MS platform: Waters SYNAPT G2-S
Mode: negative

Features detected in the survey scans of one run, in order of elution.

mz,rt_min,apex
245.139,5.63,2.3e3
459.094,5.63,2.1e3
262.111,5.63,8.0e2
229.144,5.63,6.7e2
695.174,5.63,5.5e2
313.127,5.63,4.1e2
267.066,5.64,3.4e3
166.087,5.64,1.7e3
343.118,5.64,1.5e3
404.173,5.64,1.3e3
325.139,5.64,1.1e3
355.119,5.64,1.0e3
415.188,5.64,9.6e2
260.989,5.64,9.3e2
254.140,5.64,9.3e2
373.187,5.64,9.1e2
299.186,5.64,9.0e2
511.086,5.64,8.5e2
252.043,5.64,7.0e2
315.102,5.64,4.5e2
361.186,5.64,2.7e2
307.166,5.64,2.6e2
349.187,5.66,1.9e3
175.024,5.66,1.6e3
557.133,5.66,1.1e3
234.973,5.66,8.2e2
695.180,5.66,7.4e2
280.119,5.66,6.0e2
401.144,5.66,5.0e2
361.150,5.66,4.1e2
347.172,5.66,3.1e2
352.175,5.66,2.9e2
310.165,5.66,2.6e2
221.079,5.68,4.8e3
373.129,5.68,2.6e3
445.242,5.68,1.4e3
507.149,5.68,1.3e3
245.011,5.68,3.9e2
691.021,5.68,3.8e2
372.148,5.68,3.3e2
271.062,5.68,3.1e2
515.076,5.68,2.8e2
223.096,5.68,2.7e2
437.146,5.68,2.7e2
436.164,5.68,2.6e2
285.174,5.68,2.6e2
285.134,5.71,2.9e3
479.101,5.71,1.9e3
427.161,5.71,1.3e3
241.144,5.71,1.2e3
471.092,5.71,1.2e3
273.076,5.71,7.3e2
371.079,5.71,7.1e2
445.078,5.71,6.0e2
267.123,5.71,5.4e2
208.052,5.71,4.8e2
307.115,5.71,3.7e2
367.047,5.71,3.3e2
333.579,5.71,3.0e2
333.563,5.71,2.8e2
360.111,5.71,2.7e2
365.033,5.72,1.6e3
371.134,5.72,1.6e3
554.110,5.72,1.2e3
783.123,5.72,1.2e3
266.100,5.72,1.0e3
385.150,5.72,9.6e2
197.118,5.72,9.5e2
349.202,5.72,9.1e2
328.071,5.72,7.7e2
285.077,5.72,4.5e2
261.008,5.72,4.1e2
485.104,5.72,3.2e2
441.215,5.72,3.0e2
463.124,5.74,3.3e3
109.029,5.74,3.1e3
135.008,5.74,1.9e3
421.207,5.74,1.8e3
224.047,5.74,1.2e3
395.171,5.74,1.1e3
473.106,5.74,7.4e2
333.666,5.74,6.7e2
712.074,5.74,6.2e2
258.991,5.74,5.7e2
421.113,5.74,5.6e2
417.215,5.74,4.6e2
421.158,5.74,3.2e2
333.756,5.74,2.6e2
253.582,5.74,2.6e2
443.192,5.76,1.8e3
439.164,5.76,1.2e3
373.149,5.76,1.1e3
462.965,5.76,9.4e2
704.977,5.76,6.3e2
712.083,5.76,4.9e2
333.614,5.76,4.5e2
509.015,5.76,4.0e2
333.694,5.76,3.6e2
452.958,5.76,3.1e2
363.165,5.78,2.7e3
429.212,5.78,2.4e3
257.081,5.78,1.6e3
359.170,5.78,1.2e3
223.039,5.78,1.0e3
225.054,5.78,7.4e2
352.020,5.78,4.5e2
587.067,5.78,3.9e2
333.743,5.78,3.6e2
376.143,5.78,3.4e2
285.170,5.78,3.1e2
197.060,5.78,2.9e2
333.599,5.78,2.6e2
271.154,5.79,2.0e3
209.060,5.79,8.1e2
195.045,5.79,7.2e2
301.146,5.79,7.1e2
400.994,5.79,6.0e2
248.989,5.79,4.4e2
196.052,5.79,4.1e2
333.646,5.79,3.5e2
333.779,5.79,3.1e2
391.197,5.81,4.7e3
381.101,5.81,2.3e3
429.176,5.81,8.8e2
423.164,5.81,7.1e2
208.097,5.81,6.4e2
361.186,5.81,4.8e2
719.015,5.81,3.6e2
269.175,5.83,3.7e3
432.224,5.83,3.0e3
351.017,5.83,2.1e3
179.107,5.83,1.6e3
359.134,5.83,9.9e2
442.150,5.83,8.9e2
401.145,5.83,6.0e2
297.170,5.83,5.0e2
333.630,5.83,4.6e2
367.011,5.83,3.7e2
333.713,5.83,2.9e2
428.136,5.83,2.6e2
275.092,5.84,3.2e3
239.068,5.84,1.9e3
441.180,5.84,1.9e3
287.150,5.84,1.6e3
291.144,5.84,1.5e3
157.123,5.84,1.3e3
447.197,5.84,1.2e3
463.164,5.84,1.2e3
525.154,5.84,9.7e2
563.270,5.84,9.7e2
557.111,5.84,8.5e2
425.216,5.84,6.4e2
291.089,5.84,5.9e2
573.075,5.84,4.9e2
415.199,5.84,4.1e2
389.215,5.84,3.8e2
135.044,5.84,3.5e2
309.134,5.84,2.6e2
477.140,5.86,2.4e3
303.144,5.86,2.1e3
358.132,5.86,2.0e3
725.348,5.86,1.8e3
1037.380,5.86,1.2e3
525.270,5.86,1.1e3
215.001,5.86,9.1e2
369.116,5.86,5.1e2
240.042,5.86,5.0e2
461.237,5.86,4.8e2
676.335,5.89,4.0e3
403.196,5.89,1.9e3
268.037,5.89,1.7e3
431.227,5.89,1.3e3
417.211,5.89,1.0e3
333.154,5.89,9.5e2
387.130,5.89,8.9e2
472.160,5.89,7.5e2
229.144,5.89,4.9e2
621.110,5.89,4.7e2
295.155,5.89,4.4e2
366.017,5.89,3.3e2
284.149,5.91,3.4e3
445.244,5.91,2.8e3
427.160,5.91,2.1e3
407.173,5.91,2.1e3
449.108,5.91,1.3e3
318.138,5.91,1.1e3
389.180,5.91,1.1e3
265.144,5.91,8.4e2
397.186,5.91,7.2e2
253.144,5.91,7.1e2
185.118,5.91,7.0e2
227.129,5.91,6.8e2
357.004,5.91,6.4e2
273.076,5.91,6.0e2
392.170,5.91,5.9e2
371.114,5.91,5.9e2
475.086,5.91,4.8e2
527.047,5.91,4.7e2
515.152,5.91,4.3e2
162.023,5.91,4.2e2
